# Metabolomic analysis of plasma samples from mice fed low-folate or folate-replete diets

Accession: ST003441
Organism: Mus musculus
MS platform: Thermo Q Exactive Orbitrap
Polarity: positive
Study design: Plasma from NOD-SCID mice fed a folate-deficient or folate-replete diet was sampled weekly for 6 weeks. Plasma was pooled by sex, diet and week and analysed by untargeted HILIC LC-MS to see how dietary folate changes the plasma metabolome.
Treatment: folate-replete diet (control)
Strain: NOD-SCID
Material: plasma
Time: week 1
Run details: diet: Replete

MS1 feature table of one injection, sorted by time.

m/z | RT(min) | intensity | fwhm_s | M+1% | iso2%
146.165 | 18.11 | 1.8e5 | 124 | - | -
84.911 | 18.12 | 1.4e5 | 11 | - | -
386.908 | 18.12 | 9.9e4 | 12 | - | -
105.954 | 18.12 | 9.8e4 | 18 | - | -
648.814 | 18.12 | 8.7e4 | 7 | - | -
364.900 | 18.16 | 8.0e5 | 13 | - | -
430.872 | 18.16 | 6.1e5 | 13 | - | -
203.223 | 18.16 | 4.1e5 | 186 | - | -
218.944 | 18.16 | 2.5e5 | 12 | - | -
257.935 | 18.16 | 2.1e5 | 13 | - | -
576.828 | 18.16 | 2.0e5 | 11 | - | -
492.872 | 18.16 | 1.1e5 | 9 | - | -
236.954 | 18.16 | 8.8e4 | 11 | - | -
544.823 | 18.16 | 8.6e4 | 7 | - | -
228.007 | 18.18 | 4.4e5 | 15 | - | -
470.864 | 18.18 | 3.9e5 | 14 | - | -
536.837 | 18.18 | 3.0e5 | 13 | - | -
642.800 | 18.18 | 1.9e5 | 11 | - | -
408.890 | 18.18 | 1.7e5 | 13 | - | -
514.855 | 18.18 | 9.8e4 | 7 | - | -
576.854 | 18.18 | 9.5e4 | 7 | - | -
192.965 | 18.20 | 7.9e5 | 12 | - | -
152.972 | 18.20 | 4.8e5 | 17 | - | -
111.979 | 18.20 | 2.3e5 | 15 | - | -
182.949 | 18.20 | 1.3e5 | 12 | - | -
520.863 | 18.22 | 1.6e5 | 10 | - | -
212.084 | 18.22 | 1.2e5 | 9 | - | -
626.827 | 18.22 | 9.9e4 | 8 | - | -
290.884 | 18.24 | 9.7e5 | 19 | - | -
242.963 | 18.24 | 4.8e5 | 11 | - | -
308.934 | 18.24 | 2.9e5 | 10 | - | -
348.926 | 18.24 | 2.7e5 | 11 | - | -
414.898 | 18.24 | 2.3e5 | 10 | - | -
454.891 | 18.24 | 1.5e5 | 10 | - | -
334.874 | 18.24 | 9.7e4 | 10 | - | -
121.966 | 18.26 | 2.4e5 | 278 | - | -
568.784 | 18.26 | 1.4e5 | 16 | - | -
226.989 | 18.26 | 1.1e5 | 11 | - | -
332.953 | 18.26 | 1.0e5 | 13 | - | -
282.955 | 18.26 | 9.8e4 | 13 | - | -
184.920 | 18.28 | 6.3e5 | 18 | - | -
356.856 | 18.28 | 4.7e5 | 22 | - | -
396.848 | 18.28 | 3.2e5 | 22 | - | -
97.006 | 18.28 | 2.6e5 | 14 | - | -
462.820 | 18.28 | 2.2e5 | 22 | - | -
502.813 | 18.28 | 1.4e5 | 22 | - | -
138.919 | 18.28 | 1.3e5 | 33 | - | -
176.991 | 18.28 | 1.0e5 | 10 | - | -
268.902 | 18.28 | 9.7e4 | 14 | - | -
398.924 | 18.28 | 8.6e4 | 7 | - | -
136.998 | 18.30 | 1.2e5 | 12 | - | -
308.856 | 18.32 | 1.3e5 | 30 | - | -
89.068 | 18.32 | 1.1e5 | 20 | - | -
584.758 | 18.32 | 9.9e4 | 30 | - | -
266.865 | 18.34 | 6.3e5 | 18 | - | -
224.912 | 18.34 | 3.0e5 | 16 | - | -
218.103 | 18.34 | 2.6e5 | 30 | - | -
412.822 | 18.34 | 2.5e5 | 33 | - | -
298.929 | 18.34 | 9.7e4 | 19 | - | -
372.829 | 18.36 | 4.1e5 | 30 | - | -
478.794 | 18.36 | 2.1e5 | 33 | - | -
268.863 | 18.36 | 1.2e5 | 16 | - | -
292.882 | 18.36 | 1.1e5 | 19 | - | -
163.133 | 18.36 | 9.7e4 | 110 | - | -
306.858 | 18.38 | 7.2e5 | 30 | - | -
200.894 | 18.38 | 5.2e5 | 14 | - | -
388.803 | 18.38 | 3.2e5 | 25 | - | -
494.768 | 18.38 | 1.9e5 | 29 | - | -
130.952 | 18.38 | 1.7e5 | 14 | - | -
127.953 | 18.38 | 1.7e5 | 14 | - | -
240.886 | 18.38 | 1.3e5 | 14 | - | -
229.120 | 18.38 | 1.3e5 | 21 | - | -
80.954 | 18.38 | 1.2e5 | 18 | - | -
273.909 | 18.38 | 1.0e5 | 20 | - | -
141.110 | 18.38 | 1.0e5 | 18 | - | -
374.827 | 18.38 | 9.0e4 | 18 | - | -
282.839 | 18.40 | 5.8e5 | 21 | - | -
322.832 | 18.40 | 4.5e5 | 24 | - | -
338.805 | 18.40 | 2.6e5 | 19 | - | -
143.927 | 18.40 | 2.4e5 | 12 | - | -
428.796 | 18.40 | 2.1e5 | 28 | - | -
284.837 | 18.40 | 1.5e5 | 17 | - | -
198.923 | 18.42 | 6.7e5 | 22 | - | -
298.813 | 18.42 | 4.0e5 | 14 | - | -
216.868 | 18.42 | 2.9e5 | 13 | - | -
332.162 | 18.42 | 8.9e4 | 44 | - | -
232.040 | 18.42 | 8.9e4 | 34 | - | -
96.928 | 18.44 | 4.7e5 | 14 | - | -
404.777 | 18.44 | 2.1e5 | 18 | - | -
288.007 | 18.44 | 1.4e5 | 21 | - | -
324.830 | 18.44 | 1.3e5 | 19 | - | -
518.787 | 18.44 | 1.2e5 | 33 | - | -
300.811 | 18.44 | 1.1e5 | 16 | - | -
200.921 | 18.44 | 8.7e4 | 19 | - | -
266.151 | 18.44 | 8.5e4 | 28 | - | -
180.871 | 18.46 | 1.4e5 | 12 | - | -
354.779 | 18.46 | 1.0e5 | 12 | - | -
460.744 | 18.46 | 9.1e4 | 16 | - | -
390.801 | 18.48 | 9.3e4 | 22 | - | -
259.130 | 18.48 | 9.0e4 | 31 | - | -
420.751 | 18.48 | 8.8e4 | 16 | - | -
277.095 | 18.50 | 9.6e4 | 42 | - | -
210.089 | 18.52 | 1.3e5 | 28 | - | -
429.239 | 18.52 | 9.6e4 | 39 | - | -
444.770 | 18.54 | 1.6e5 | 22 | - | -
534.761 | 18.54 | 1.1e5 | 27 | - | -
252.048 | 18.56 | 8.8e5 | 50 | - | -
510.742 | 18.56 | 1.3e5 | 23 | - | -
129.139 | 18.69 | 8.4e4 | 114 | - | -
212.081 | 18.71 | 8.9e4 | 7 | - | -
421.173 | 18.77 | 3.1e5 | 53 | - | -
250.891 | 18.79 | 4.1e5 | 29 | - | -
212.175 | 18.79 | 1.2e5 | 44 | - | -
308.882 | 18.79 | 9.8e4 | 30 | - | -
212.081 | 18.87 | 9.9e4 | 15 | - | -
242.910 | 18.91 | 9.0e4 | 40 | - | -
202.918 | 18.93 | 1.3e5 | 44 | - | -
292.908 | 18.93 | 1.0e5 | 47 | - | -
212.013 | 18.99 | 1.3e5 | 13 | - | -
100.076 | 18.99 | 1.1e5 | 116 | - | -
235.913 | 19.01 | 2.6e5 | 109 | - | -
212.127 | 19.03 | 8.8e4 | 79 | - | -
209.069 | 19.07 | 9.5e4 | 71 | - | -
234.918 | 19.09 | 3.1e5 | 69 | - | -
276.195 | 19.09 | 3.1e5 | 114 | - | -
155.107 | 19.11 | 2.3e5 | 112 | - | -
228.196 | 19.13 | 2.2e5 | 113 | - | -
193.134 | 19.13 | 1.3e5 | 84 | - | -
116.071 | 19.13 | 1.1e5 | 89 | - | -
212.178 | 19.19 | 1.4e5 | 26 | - | -
213.094 | 19.25 | 2.0e5 | 55 | - | -
118.086 | 19.27 | 1.1e6 | 121 | - | -
329.005 | 19.29 | 1.8e5 | 125 | - | -
226.937 | 19.31 | 1.5e5 | 69 | - | -
149.060 | 19.31 | 8.7e4 | 109 | - | -
202.922 | 19.34 | 1.0e5 | 64 | - | -
125.107 | 19.34 | 8.8e4 | 89 | - | -
313.175 | 19.40 | 1.1e5 | 86 | - | -
212.033 | 19.48 | 1.4e5 | 72 | - | -
173.117 | 19.50 | 1.0e5 | 101 | - | -
239.139 | 19.54 | 4.9e5 | 88 | - | -
186.124 | 19.54 | 1.3e5 | 119 | - | -
139.050 | 19.54 | 1.1e5 | 101 | - | -
140.118 | 19.54 | 8.5e4 | 112 | - | -
109.101 | 19.56 | 1.3e5 | 112 | - | -
205.086 | 19.56 | 9.6e4 | 121 | - | -
172.133 | 19.60 | 6.7e5 | 115 | - | -
212.084 | 19.60 | 3.5e5 | 83 | - | -
186.944 | 19.60 | 3.1e5 | 71 | - | -
405.199 | 19.60 | 2.9e5 | 66 | - | -
213.094 | 19.60 | 2.4e5 | 30 | - | -
365.206 | 19.60 | 1.6e5 | 90 | - | -
400.243 | 19.60 | 1.5e5 | 88 | - | -
438.841 | 19.60 | 1.1e5 | 51 | - | -
217.107 | 19.60 | 9.0e4 | 103 | - | -
168.069 | 19.62 | 4.0e5 | 79 | - | -
194.085 | 19.62 | 3.9e5 | 82 | - | -
452.880 | 19.62 | 9.9e4 | 39 | - | -
104.071 | 19.64 | 2.6e5 | 73 | - | -
212.015 | 19.64 | 1.5e5 | 13 | - | -
263.146 | 19.66 | 1.9e5 | 83 | - | -
143.040 | 19.70 | 2.4e5 | 85 | - | -
168.138 | 19.70 | 1.7e5 | 113 | - | -
122.006 | 19.70 | 9.1e4 | 58 | - | -
113.071 | 19.70 | 8.8e4 | 113 | - | -
197.017 | 19.72 | 1.0e5 | 47 | - | -
165.088 | 19.72 | 9.1e4 | 74 | - | -
202.180 | 19.74 | 1.8e5 | 123 | - | -
212.177 | 19.76 | 1.5e5 | 21 | - | -
172.116 | 19.76 | 1.3e5 | 92 | - | -
375.937 | 19.76 | 9.4e4 | 41 | - | -
233.915 | 19.78 | 2.8e5 | 100 | - | -
212.011 | 19.78 | 1.2e5 | 15 | - | -
154.044 | 19.78 | 9.8e4 | 112 | - | -
296.926 | 19.80 | 1.5e5 | 61 | - | -
100.024 | 19.80 | 1.1e5 | 84 | - | -
152.047 | 19.82 | 2.9e5 | 120 | - | -
803.289 | 19.82 | 1.2e5 | 6 | - | -
214.099 | 19.86 | 3.6e5 | 82 | - | -
383.217 | 19.86 | 3.0e5 | 89 | - | -
82.014 | 19.86 | 1.5e5 | 72 | - | -
241.154 | 19.86 | 1.3e5 | 86 | - | -
297.960 | 19.86 | 1.1e5 | 52 | - | -
102.055 | 19.88 | 7.0e5 | 122 | - | -
88.076 | 19.88 | 6.3e5 | 278 | - | -
235.080 | 19.88 | 4.8e5 | 62 | - | -
156.077 | 19.88 | 3.0e5 | 84 | - | -
194.118 | 19.88 | 2.3e5 | 107 | - | -
212.109 | 19.88 | 1.5e5 | 67 | - | -
352.921 | 19.88 | 1.1e5 | 43 | - | -
97.991 | 19.88 | 8.9e4 | 72 | - | -
164.067 | 19.90 | 1.5e5 | 75 | - | -
112.087 | 19.92 | 6.9e5 | 124 | - | -
257.149 | 19.92 | 1.2e5 | 90 | - | -
378.900 | 19.92 | 9.3e4 | 36 | - | -
212.106 | 19.94 | 3.6e5 | 85 | - | -
212.087 | 19.94 | 3.3e5 | 71 | - | -
212.081 | 19.94 | 1.6e5 | 55 | - | -
274.944 | 19.94 | 1.4e5 | 50 | - | -
198.001 | 19.94 | 1.3e5 | 54 | - | -
